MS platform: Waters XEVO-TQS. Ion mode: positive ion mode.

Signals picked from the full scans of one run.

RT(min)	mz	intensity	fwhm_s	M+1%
2.74	118.613	2.5e6	35	-
2.74	166.169	2.3e6	57	-
2.74	125.142	2.2e6	60	-
2.74	165.785	2.2e6	54	-
2.74	156.056	2.2e6	19	-
2.74	125.078	2.1e6	38	-
2.74	144.088	1.9e6	35	-
2.79	164.505	5.5e6	41	-
2.79	201.180	4.5e6	35	-
2.79	160.025	3.6e6	28	-
2.79	184.795	2.9e6	38	-
2.79	166.937	2.8e6	54	-
2.79	166.681	2.6e6	38	-
2.79	166.745	2.4e6	51	-
2.79	142.231	2.2e6	47	-
2.79	202.396	2.2e6	22	-
2.85	161.433	4.5e6	38	-
2.85	185.179	2.4e6	32	-
2.85	167.193	2.4e6	51	-
2.85	422.254	2.4e6	80	-
2.85	144.408	2.3e6	85	-
2.85	358.441	1.7e6	70	-
2.90	141.783	5.2e6	32	-
2.90	202.012	4.9e6	38	-
2.90	141.719	4.7e6	35	-
2.90	339.047	4.6e6	16	-
2.90	297.700	4.0e6	32	-
2.90	200.476	3.7e6	38	-
2.90	175.002	3.6e6	19	-
2.90	159.833	3.5e6	25	-
2.90	140.375	3.4e6	32	-
2.90	140.631	3.4e6	28	-
2.90	183.067	3.3e6	35	-
2.90	175.130	3.2e6	22	-
2.90	297.508	3.2e6	25	-
2.90	184.987	3.1e6	22	-
2.90	159.641	3.1e6	35	-
2.90	159.513	2.9e6	32	-
2.90	165.913	2.8e6	41	-
2.90	174.874	2.8e6	35	-
